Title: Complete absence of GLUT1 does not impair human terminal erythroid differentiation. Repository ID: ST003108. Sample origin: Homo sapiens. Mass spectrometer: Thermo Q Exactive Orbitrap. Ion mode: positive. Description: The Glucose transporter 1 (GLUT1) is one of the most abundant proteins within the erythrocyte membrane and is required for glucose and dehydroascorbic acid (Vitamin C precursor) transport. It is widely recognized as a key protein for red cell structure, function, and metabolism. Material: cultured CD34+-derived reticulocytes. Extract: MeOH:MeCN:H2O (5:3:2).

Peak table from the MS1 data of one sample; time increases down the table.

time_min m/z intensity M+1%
2.38 926.2671 2.0e4 -
2.38 841.5274 1.2e4 -
2.38 232.8963 9.2e3 -
2.38 185.1144 8.8e3 -
2.38 138.9063 7.2e3 -
2.39 82.0532 8.6e4 -
2.39 502.3729 3.8e4 -
2.39 458.3468 3.6e4 -
2.39 586.4515 2.6e4 -
2.39 414.3207 2.5e4 -
2.39 218.9195 2.4e4 -
2.39 363.2497 1.8e4 -
2.39 200.9720 8.5e3 -
2.39 835.6631 7.4e3 -
2.40 751.4376 5.7e4 -
2.40 542.4252 4.4e4 -
2.40 520.4353 3.4e4 36
2.40 272.2580 3.3e4 -
2.40 477.3348 2.6e4 -
2.40 504.3079 2.3e4 -
2.40 153.0769 9.7e3 -
2.40 207.0330 1.1e5 -
2.40 498.3993 5.4e4 -
2.40 177.0396 2.1e4 -
2.40 90.0556 1.2e4 -
2.40 781.5910 9.4e3 -
2.40 745.5913 7.7e3 -
2.41 299.0786 3.0e5 18
2.41 322.0771 2.2e5 18
2.41 355.0693 1.9e5 21
2.41 248.0586 1.7e5 -
2.41 241.0738 1.2e5 -
2.41 123.0792 1.1e5 -
2.41 467.1238 1.1e5 21
2.41 454.3731 9.7e4 19
2.41 150.0444 9.0e4 -
2.41 429.0882 8.3e4 31
2.41 299.0614 7.9e4 -
2.41 191.0707 6.3e4 -
2.41 174.0400 6.2e4 -
2.41 543.0704 5.6e4 47
2.41 264.0898 5.5e4 -
2.41 489.1060 4.8e4 -
2.41 484.1507 4.7e4 -
2.41 168.0549 4.1e4 -
2.41 449.1141 3.4e4 -
2.41 73.0470 2.9e4 -
2.41 249.0574 2.8e4 -
2.41 459.3287 2.8e4 -
2.41 147.0665 2.6e4 -
2.41 133.0135 2.5e4 -
2.41 225.0426 2.3e4 -
2.41 208.0323 2.0e4 -
2.41 131.5335 1.9e4 -
2.41 250.0553 1.9e4 -
2.41 575.5139 1.3e4 -
2.42 163.0977 1.7e5 9
2.42 410.3469 1.1e5 22
2.42 147.0803 7.3e4 -
2.42 415.3023 7.1e4 -
2.42 72.0452 4.2e4 -
2.42 108.0560 3.3e4 -
2.42 75.0561 2.4e4 -
2.42 115.0505 2.3e4 -
2.42 495.3461 2.1e4 -
2.42 111.0556 1.8e4 -
2.42 101.0350 1.5e4 -
2.42 100.0510 1.5e4 -
2.42 94.0531 1.4e4 -
2.42 200.0929 1.4e4 -
2.42 177.0769 1.4e4 -
2.42 129.0659 1.3e4 -
2.42 139.0737 1.3e4 -
2.42 97.0640 1.3e4 -
2.42 97.0401 1.3e4 -
2.42 362.2448 8.6e3 -
2.42 69.0456 1.5e5 -
2.42 366.3208 9.3e4 -
2.42 530.3234 6.3e4 31
2.42 349.2943 5.8e4 -
2.42 322.2946 5.3e4 -
2.42 148.0868 3.7e4 -
2.42 394.3522 2.5e4 -
2.42 552.3053 2.5e4 -
2.42 135.0665 1.8e4 -
2.42 830.5494 1.7e4 59
2.42 340.3932 1.7e4 -
2.42 114.0665 1.1e4 -
2.42 759.6356 9.8e3 -
2.42 717.5890 7.0e3 -
2.43 327.2500 9.6e4 -
2.43 305.2680 8.7e4 -
2.43 350.3258 2.2e4 -
2.43 114.0747 1.9e4 -
2.43 130.0499 1.1e4 -
2.44 283.2239 9.1e4 -
2.44 261.2420 5.5e4 -
2.44 259.2053 3.4e4 -
2.44 228.2320 3.0e4 -
2.45 323.1847 7.4e4 -
2.45 463.3417 3.1e4 -
2.45 309.2030 1.9e4 -
2.45 171.1378 1.0e4 -
2.46 695.3905 2.5e5 41
2.46 545.3099 1.4e5 33
2.46 702.4926 1.3e5 47
2.46 267.1222 1.1e5 -
2.46 657.4348 1.1e5 47
2.46 601.3724 9.9e4 39
2.46 747.4037 3.7e4 -
2.46 655.4193 3.2e4 -
2.46 737.3753 3.2e4 -
2.46 558.3180 2.9e4 -
2.46 557.5031 2.1e4 -
2.46 488.2735 1.3e4 -
2.46 622.4063 7.2e3 -
2.47 251.0464 6.5e4 -
2.47 677.4012 3.7e4 44
2.47 466.2922 3.4e4 26
2.47 259.1689 2.8e4 -
2.48 254.2474 2.1e4 -
2.48 635.1280 1.5e4 -
2.49 556.4409 1.2e5 31
2.49 732.5459 4.1e4 -
2.49 630.1717 1.9e4 -
2.49 315.2289 1.0e4 -
2.49 563.3296 8.6e3 -
2.49 267.2678 8.0e3 -
2.49 512.4149 2.1e5 29
2.49 74.0972 1.5e5 -
2.49 420.2137 5.4e4 -
2.49 688.5188 4.8e4 34
2.49 738.5053 4.4e4 47
2.49 517.3702 2.9e4 -
2.49 561.3952 1.7e4 -
2.49 760.4910 1.5e4 -
2.49 502.2901 1.4e4 -
2.49 771.6066 8.7e3 -
2.49 703.5729 7.2e3 -
2.49 323.1591 6.5e3 -
2.50 601.3517 1.1e5 47
2.50 561.3595 9.2e4 -
2.50 473.3441 8.9e4 26
2.50 614.3394 3.7e4 -
2.50 401.3407 3.3e4 30
2.50 480.3076 2.7e4 30
2.50 110.5221 2.3e4 -
2.50 496.4196 2.1e4 -
2.50 455.3125 1.1e4 -
2.50 834.6507 1.1e4 -
2.50 411.0931 1.1e4 -
2.50 310.1616 9.5e3 -
2.50 301.1406 8.6e3 -
2.50 606.2849 7.8e3 -
2.50 126.0914 6.7e3 -
2.51 429.3179 2.3e5 25
2.51 195.1225 6.2e4 -
2.51 644.4931 5.8e4 32
2.51 415.3198 3.5e4 -
2.51 452.3937 2.8e4 -
2.51 407.3357 2.2e4 -
2.51 239.1485 2.0e4 -
2.51 838.6304 1.1e4 -
2.52 385.2917 1.5e5 22
2.52 363.3098 1.2e5 21
2.52 600.4670 6.6e4 30
2.52 408.3676 4.8e4 27
2.52 354.3181 1.0e4 -
2.52 185.1145 8.6e3 -
2.52 130.0863 8.1e3 -
2.52 214.1127 7.0e3 -
2.53 341.2657 1.5e5 18
2.53 336.3103 9.8e4 21
2.53 151.0963 9.1e4 -
2.53 364.3414 3.7e4 24
2.53 104.1074 3.2e4 -
2.53 544.3390 2.4e4 -
2.53 107.0706 2.0e4 -
2.53 538.3131 9.5e3 -
2.53 605.3137 9.3e3 -
2.53 835.6623 8.2e3 -
2.53 761.4935 6.8e3 -
2.54 349.2820 2.9e5 22
2.54 327.3001 2.8e5 19
2.54 372.3579 4.4e4 -
2.54 365.2561 2.0e4 -
2.54 508.3029 1.4e4 -
2.54 615.3430 1.1e4 -
2.54 682.3268 1.1e4 -
2.54 566.3209 9.9e3 -
2.54 228.1956 8.6e3 -
2.54 790.6193 7.2e3 -
2.54 336.3257 1.2e5 23
2.54 376.3181 8.3e4 -
2.54 131.1179 3.7e4 -
2.54 562.3263 2.9e4 -
2.54 548.3585 2.7e4 -
2.54 312.3254 1.2e4 -
2.54 606.3085 1.0e4 -
2.54 527.3792 9.7e3 -
